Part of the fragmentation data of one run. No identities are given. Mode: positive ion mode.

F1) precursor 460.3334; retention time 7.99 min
strong (>30%): 311.2943
medium (5-30%): 457.3393 345.1779 312.2952 284.2601 283.2594 267.2726 244.1203 222.7784 203.0909 198.2292 195.1238 183.2101 177.1155 171.1414 167.0660 151.1443 133.0797 122.0915 97.1024 95.0846 87.0424

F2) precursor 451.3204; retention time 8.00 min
strong (>30%): 312.2947 311.2953 133.0848
medium (5-30%): 318.2017 240.1512 227.1966 177.1103 134.0847 98.9814 89.0586 87.0414 81.0728
weak (<5%): 449.2819 358.0707 183.1754 171.1427 165.1635 137.1345 101.0603 95.0853 85.0279 80.0546

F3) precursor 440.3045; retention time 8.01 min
strong (>30%): 438.4954 436.7347 311.2899 289.1605 267.2688 183.9988 127.1450 87.0467
medium (5-30%): 432.2901 423.2013 219.0103 89.9065

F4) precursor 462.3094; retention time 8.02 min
strong (>30%): 311.2960 283.2639
medium (5-30%): 459.2868 423.0847 353.1651 345.3085 313.2999 312.3124 311.2630 300.0556 284.2751 239.1540 203.1422 177.1093 171.1368 165.0160 147.1210 113.1315 109.1050 96.0906 83.0980 75.0336

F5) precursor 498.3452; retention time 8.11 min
strong (>30%): 360.2394 317.2787 312.2938 311.2934 98.9842
medium (5-30%): 496.4732 495.5681 458.3218 453.3327 433.3233 341.2997 250.9465 164.8686 117.0868 117.0504 104.1107

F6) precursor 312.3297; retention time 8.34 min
strong (>30%): 312.3273
medium (5-30%): 270.2813 136.0854 113.0933
weak (<5%): 294.2769 207.2048 135.0662 111.1107 81.0687

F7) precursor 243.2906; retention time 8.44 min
strong (>30%): 243.2873 85.1017
medium (5-30%): 225.1460 202.1027 175.0835 161.0461 86.1024

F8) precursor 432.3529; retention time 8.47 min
strong (>30%): 98.9838
medium (5-30%): 430.4399 430.3673 430.3258 402.0106 230.0020 213.0073 205.1950 198.0098 192.1097 191.1072 164.9862 152.0775 150.0696
weak (<5%): 412.3467 394.3744 387.2877 373.0839 269.2379 196.9738 116.9804 109.1008

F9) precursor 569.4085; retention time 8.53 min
strong (>30%): 272.1970 214.1552 173.1532 157.1194 117.0894 115.1074
medium (5-30%): 565.5547 522.8450 375.1787 311.1980 310.3151 282.2787 266.2559 264.1604 247.1985 233.1770 231.1899 191.1410 182.1251 159.1358 138.1350 133.0888

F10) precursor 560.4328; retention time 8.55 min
strong (>30%): 558.4377 557.4390 117.0902
medium (5-30%): 558.3964 311.2937 283.2624 233.1731 175.1308 173.1546 166.1260 115.1098
weak (<5%): 558.6158 515.3137 332.3484 271.2160 214.1553 204.1523 169.1071 160.1312 101.0936 101.0612 86.0587

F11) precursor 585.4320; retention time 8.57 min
strong (>30%): 585.4359
medium (5-30%): 583.9141 583.4015 582.8967 582.4033 582.2710 582.2156 581.6641 572.4501 559.0209 558.0154 345.3549 303.1952 291.2141 291.1921 227.1979 208.2167 207.9531 149.0751 136.9806 117.0533 101.0926

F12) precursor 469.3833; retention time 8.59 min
strong (>30%): 469.3857
medium (5-30%): 467.7006 467.5010 467.4417 467.3389 466.4951 417.3726 405.8051 405.4009 297.0811 294.1246 267.1504 240.1461 169.0483 162.0955 155.0266 107.0724
weak (<5%): 467.1544 466.3310 423.2929

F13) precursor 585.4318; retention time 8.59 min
strong (>30%): 585.4340 582.9026 582.4052
medium (5-30%): 583.5021 583.4443 582.3665 569.3911 558.0121 465.3953 349.3372 283.2601 283.1868 271.8337 228.2036 227.1974 215.1677 196.1285 187.9717 173.1447 117.1212 116.8624 86.0595

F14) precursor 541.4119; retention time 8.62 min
strong (>30%): 541.4065
medium (5-30%): 538.5201 538.3864 479.7237 475.2946 422.3545 417.2220 299.0596 283.2771 282.2929 281.3008 274.1418 270.7614 249.1219 225.0499 219.1544 187.0521 175.1282 87.0461 83.0889 81.0681 81.0304

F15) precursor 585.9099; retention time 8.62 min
strong (>30%): 227.2016
medium (5-30%): 585.9059 583.4727 583.4100 578.2261 538.7266 367.9873 322.6938 291.9940 288.9569 255.2289 249.1837 228.2002 199.1711 195.1286 183.1756 99.0790 95.0874 87.0445
weak (<5%): 567.3655 189.1267 175.0953

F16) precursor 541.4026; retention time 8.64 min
strong (>30%): 541.4036
medium (5-30%): 539.4386 539.3578 538.8378 538.4253 538.3145 522.5049 521.4299 371.3558 349.9914 341.2577 299.0707 284.2989 283.2802 282.2830 232.2276 227.2005 203.1292 181.9498 171.1437 145.0811 87.0437

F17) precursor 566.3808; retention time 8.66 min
strong (>30%): 566.3726 227.2015
medium (5-30%): 564.3807 563.8987 557.0300 533.4330 515.0825 322.2934 311.3146 310.3075 309.2757 282.2772 229.2098 228.2035 199.1668 158.1256 157.0840 133.0790 131.0371 129.1292 117.0883 89.0650

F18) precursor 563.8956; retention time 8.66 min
strong (>30%): 282.2773 227.2011
medium (5-30%): 562.3433 561.3259 560.8088 560.3867 367.0792 311.2932 310.3141 283.2732 283.1750 265.2692 255.2391 228.2062 186.1264 177.1002 175.1334 133.0858 113.1348 111.0818 101.0639 99.0808

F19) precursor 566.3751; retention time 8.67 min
strong (>30%): 566.3721 310.3103 282.2800 227.1989
medium (5-30%): 564.4016 485.7252 460.2682 327.3452 311.3179 311.2975 309.3249 283.2781 279.1721 279.1370 255.2321 228.2045 169.1005 137.1048 133.0831 131.0701 119.0879 117.0901

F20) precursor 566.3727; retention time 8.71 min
strong (>30%): 566.3704 227.2007
medium (5-30%): 564.3281 563.8942 559.4545 547.3442 508.9945 480.7684 416.2534 354.1595 327.3387 310.3082 283.2733 283.1125 282.2793 169.2028 117.0556 109.0788 101.0964
weak (<5%): 563.3796 307.2066 91.0786

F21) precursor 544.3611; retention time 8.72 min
strong (>30%): 541.8954 227.2019 87.0446
medium (5-30%): 541.3702 523.3489 442.3609 380.7433 368.2550 359.2761 348.2165 309.2624 302.7078 288.0606 251.0513 244.1615 230.0945 228.2047 203.1271 201.1290 199.1695 184.1902 157.0989

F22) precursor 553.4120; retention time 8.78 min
strong (>30%): 553.4052
medium (5-30%): 551.5114 545.3594 511.3768 493.3688 373.7739 373.3111 354.2912 324.0206 297.2640 283.2816 282.2837 250.0910 227.2000 225.2251 214.8904 200.0125
weak (<5%): 551.4485 316.2894 221.1357 216.8848 206.1359

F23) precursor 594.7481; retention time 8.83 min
strong (>30%): 310.3081 233.1739 186.1253 117.0904 108.0848 89.0612 86.0584
medium (5-30%): 591.3784 447.2874 371.2440 336.3354 311.2921 309.3322 307.2161 258.8889 255.2354 234.1761 203.1082 198.9655 175.1353 175.0994 111.0795

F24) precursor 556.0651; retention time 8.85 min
strong (>30%): 554.4140 553.4058
medium (5-30%): 553.8406 553.3546 312.3040 296.3103 271.2400 262.1982 245.1722 241.1555 234.1817 233.1798 227.2033 215.1478 204.1559 203.1346 124.0840 117.0923 115.0742 109.1023 105.0447 101.0606

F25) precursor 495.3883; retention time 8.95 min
strong (>30%): 267.1736 98.9842
medium (5-30%): 493.5416 493.2151 457.3296 435.3646 435.3320 413.3282 373.2807 283.1685 269.1772 261.1589 255.2307 215.1789 168.1106 163.9109 160.9092 153.0041 142.0778 116.9921 101.0597 85.1024

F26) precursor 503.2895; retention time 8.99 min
strong (>30%): 503.2825
medium (5-30%): 501.3690 501.3267 500.4096 489.4018 485.4164 459.3422 458.2694 457.2680 436.7443 399.2289 386.1284 281.0861 199.1531 192.0647 168.9524 167.0273 149.1305

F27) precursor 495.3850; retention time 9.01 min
strong (>30%): 98.9844
medium (5-30%): 493.4797 457.3343 441.4195 435.3566 423.3892 391.3162 327.2203 313.2967 287.1530 270.3127 269.1811 267.1699 215.1686 170.1625 121.0157 97.1026 91.0583
weak (<5%): 465.3868 289.1338 257.1342 175.0947

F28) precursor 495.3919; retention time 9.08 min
strong (>30%): 98.9842
medium (5-30%): 493.5583 493.2520 493.2245 490.9443 478.4575 461.0613 457.3452 436.3554 435.3594 279.1833 267.1705 116.9917 113.1306
weak (<5%): 495.3959 493.7488 359.2125 358.2180 269.1704 187.0325 93.0701 87.0435

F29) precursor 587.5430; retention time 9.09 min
strong (>30%): 587.5480
medium (5-30%): 586.0107 585.4808 262.1993 117.0903
weak (<5%): 585.5708 585.3986 584.4847 566.3080 450.0297 445.7992 420.1242 419.1198 311.3018 286.8611 273.1956 255.2325 233.1760 214.1567 173.1496 163.1167 81.0696

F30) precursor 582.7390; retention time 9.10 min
strong (>30%): 580.8928 580.3876
medium (5-30%): 580.5490 579.5433 579.3680 563.5480 558.0015 549.9495 413.0958 392.9548 369.7524 324.3084 319.2415 297.2950 296.2610 282.2699 282.1917 244.1537 227.2038 175.1342 117.0893 97.0108

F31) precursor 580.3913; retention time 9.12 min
strong (>30%): 580.3846
medium (5-30%): 578.4155 577.9117 564.5546 525.6817 367.7311 352.2928 322.2024 311.3170 310.3104 296.2553 282.2758 279.2316 255.2283 233.1725 227.2020 215.1435 186.1200 157.1033 115.0781 81.0741 81.0318

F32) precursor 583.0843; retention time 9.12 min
strong (>30%): 580.8860 580.3853
medium (5-30%): 581.5554 580.2517 558.0167 525.3456 505.3369 409.2637 371.2338 324.2887 283.2843 283.2545 282.2834 280.1531 248.9211 240.8898 227.1990 215.1468 187.1480 157.1003 117.0884 81.0305

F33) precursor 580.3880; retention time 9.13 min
strong (>30%): 580.3896 227.1998 215.1422
medium (5-30%): 578.4131 577.4240 513.9243 447.2734 365.1960 360.2439 327.2122 296.2611 282.2814 273.1672 255.2291 244.1584 233.1733 186.1207 175.1330 123.1153 117.0903 99.0844 81.0283

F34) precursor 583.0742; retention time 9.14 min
strong (>30%): 581.3917 580.8957 580.3919
medium (5-30%): 581.5408 580.5216 579.5466 560.3447 558.0045 521.3093 420.0246 374.8588 360.2437 310.3073 291.2259 283.2560 187.1162 186.1222 176.1379 175.1334 174.0733 156.0967 115.0769

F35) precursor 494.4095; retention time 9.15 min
strong (>30%): 435.3718 267.1719 98.9836
medium (5-30%): 465.3768 333.2265 225.1788 187.0354
weak (<5%): 476.2752 457.3351 457.2889 387.0457 315.8226 287.0339 284.8095 254.1437 204.0688 203.1283 199.1299 179.1099 128.0602 116.9980 80.9726

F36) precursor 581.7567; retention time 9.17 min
strong (>30%): 579.5420 579.3583 579.2559 558.0194 478.5411 431.7890 377.2228 351.1621 331.2036 310.3123 307.2711 291.2202 283.2639 281.2990 261.2245 248.1641 233.1671 186.1206 117.0896 101.0941 89.0609
medium (5-30%): 297.1685

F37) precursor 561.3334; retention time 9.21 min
strong (>30%): 310.3111 282.2799
medium (5-30%): 559.3848 327.3367 309.3316 299.3038 281.2933 227.2022 124.0892
weak (<5%): 558.3702 515.3250 506.8813 367.3542 311.3102 309.2507 284.2858 248.0182 228.2074 227.0500 201.0992 89.0592 85.9898

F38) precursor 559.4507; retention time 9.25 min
strong (>30%): 227.2006 124.0868
medium (5-30%): 557.4193 557.3781 556.4202 515.3228 457.3442 367.4182 310.3194 284.2842 265.1095 228.2049 221.0844 199.1732 188.1493 175.1344 171.1389 137.1057 126.0828 115.0656 98.9822 87.0452

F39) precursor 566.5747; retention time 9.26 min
strong (>30%): 566.5726 310.3098 282.2785
medium (5-30%): 327.3375 311.3137 309.3246 299.3032 283.2831 281.2960
weak (<5%): 300.3090

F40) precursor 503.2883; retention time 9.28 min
strong (>30%): 503.2812
medium (5-30%): 501.3753 501.2646 460.1945 458.2814 457.2766 377.3277 302.8213 251.1613 221.2345 201.1593 198.0728 197.0918 195.1154 121.0152
weak (<5%): 440.8358 415.4353 366.2694 294.1410 264.2832 190.9582 159.1103

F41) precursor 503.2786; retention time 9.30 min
strong (>30%): 503.2806
medium (5-30%): 501.4626 501.3560 501.3120 495.8392 485.3488 483.4273 458.2867 457.2754 429.3939 399.2351 269.2137 219.9645 205.1967 194.1988 177.2005 177.1137 170.0934 168.0734 157.1225 151.9873 133.0648

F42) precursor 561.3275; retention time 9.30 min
strong (>30%): 310.3110 282.2781
medium (5-30%): 561.3235 559.5146 559.3900 559.3437 327.3341 309.3241 299.3048 283.2852 281.2939 227.2017 124.0851 87.0432
weak (<5%): 559.4650 311.3163 300.1677 283.2536 275.1111 259.1652 171.1330 117.0898

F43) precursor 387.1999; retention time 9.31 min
strong (>30%): 387.2032 385.2564
medium (5-30%): 385.3372 385.3080 371.2344 371.1996 345.1815 341.1915 324.3265 307.2545 287.2821 283.1481 281.2414 248.2161 234.9233 226.0398 186.9239 161.0975 98.1044 97.1031 95.0827
weak (<5%): 295.1953

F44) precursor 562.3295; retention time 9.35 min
strong (>30%): 310.3103 282.2793
medium (5-30%): 560.3862 559.3783 327.3340 311.3124 309.3314 299.3024 283.2818 281.2950
weak (<5%): 560.4422 560.3191 559.5178 515.3260 429.8177 418.0888 87.0437

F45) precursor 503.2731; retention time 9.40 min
strong (>30%): 501.3464 501.3053 279.2769
medium (5-30%): 500.3631 460.3445 457.2641 438.2336 418.9870 379.0050 335.2165 333.2029 312.2956 287.2096 91.0379

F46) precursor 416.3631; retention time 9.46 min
strong (>30%): 416.3646 191.1063 151.0740
medium (5-30%): 414.3361 398.3611 387.3177 347.3625 237.1840 219.1410 163.1109 152.0843 150.0650 119.0901 97.1041 85.0983
weak (<5%): 374.3094 217.1089 186.0903 178.0953 177.0863 175.1118 97.0573

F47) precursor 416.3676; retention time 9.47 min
strong (>30%): 416.3648 151.0748
medium (5-30%): 281.2318 281.0752 197.0782 192.1135 177.0888 176.1086 152.0775 150.0649 119.0838 117.0909 85.0896
weak (<5%): 414.3141 358.9629 327.1667 213.1668 205.1201 191.1146 186.1038

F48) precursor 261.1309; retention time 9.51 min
strong (>30%): 261.1309
medium (5-30%): 259.1167 177.0586

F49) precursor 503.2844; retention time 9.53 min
strong (>30%): 503.2806
medium (5-30%): 501.3731 501.3444 500.3654 483.3143 475.4442 425.2903 347.2700 330.2776 276.2599 255.1596 233.1881 232.9767 211.1706 95.0840
weak (<5%): 457.4114 401.2411 341.1805 265.1710 264.2623 221.1407 220.9445

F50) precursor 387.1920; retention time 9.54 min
strong (>30%): 387.1973
medium (5-30%): 385.2930 385.2520 385.1357 342.1931 341.1917 333.3369 244.2080 223.0583 219.8446 161.0973 134.1166 123.1111 114.0926 87.0481
weak (<5%): 252.9952 222.9752 171.1201

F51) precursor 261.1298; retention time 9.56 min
strong (>30%): 261.1300
medium (5-30%): 205.0846 163.0027 153.0647 103.0438
weak (<5%): 259.0208

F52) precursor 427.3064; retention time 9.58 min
strong (>30%): 427.3017
medium (5-30%): 425.3643 425.2667 424.4955 409.3340 205.1276 165.0882 163.1092 149.0485
weak (<5%): 425.1255

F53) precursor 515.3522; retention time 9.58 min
strong (>30%): 515.3575
medium (5-30%): 513.3666 513.3259 512.4351 512.3893 500.9018 495.3011 494.4958 471.3257 470.3323 469.3112 455.2019 413.2075 391.2085 292.8118 287.1534 256.2614 186.0623 167.1396 161.0809 158.9467 135.0412

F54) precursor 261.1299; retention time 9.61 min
strong (>30%): 261.1313
medium (5-30%): 218.1672 183.0990 175.0483 143.0219
weak (<5%): 234.0774

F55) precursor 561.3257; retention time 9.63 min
strong (>30%): 561.3230 559.3829 282.2780
medium (5-30%): 559.5121 515.3174 469.3166 457.2857 310.3102 282.3151 281.2929 221.1414 125.0825 124.0874 123.0944 88.0447
weak (<5%): 558.3730 457.2505 371.2454 355.1830 318.2887 299.3065 208.2045

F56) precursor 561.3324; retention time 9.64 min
strong (>30%): 561.3244 559.3842 282.2788 124.0874
medium (5-30%): 559.4888 534.9890 515.3271 457.2794 388.2942 310.3055 309.3301 128.0728
weak (<5%): 558.5229 322.2584 310.2221 267.1738 262.2484 203.1802 177.0529 167.1094 148.1200 126.0788

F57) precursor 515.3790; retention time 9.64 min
strong (>30%): 513.4079 513.3420 512.4999 512.4007 501.2839 495.3623 472.2917 443.2571 427.2793 413.9902 372.2444 346.1461 327.2062 304.8074 288.3136 283.2511 275.1983 263.1114 256.2744 195.1011 187.1517 175.1083

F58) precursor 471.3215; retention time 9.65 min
strong (>30%): 471.3279
medium (5-30%): 469.3882 469.3250 458.4262 334.2624
weak (<5%): 423.0613 416.1764 202.0197 99.1150

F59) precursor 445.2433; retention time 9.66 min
strong (>30%): 445.2400 443.3308
medium (5-30%): 442.3939 430.0894 429.2281 427.3615 399.2376 372.3635 353.1049 308.2924 240.1276 187.0442 165.1257 115.0791
weak (<5%): 442.1378 354.2317 341.1833 205.1922 162.1132

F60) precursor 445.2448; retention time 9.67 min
strong (>30%): 445.2385 443.3250 443.3001
medium (5-30%): 429.1003 400.2242 399.2336 299.1483
weak (<5%): 439.3492 414.0541 409.3457 341.1947 145.1024 118.0949 113.1008 91.0782

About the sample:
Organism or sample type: Homo sapiens
Acquired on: maXis
Study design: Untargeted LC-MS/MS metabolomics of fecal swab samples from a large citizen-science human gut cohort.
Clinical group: unhealthy (not otherwise specified)
Extract: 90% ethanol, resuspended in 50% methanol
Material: feces
Dataset: AmericanGut3K dataset
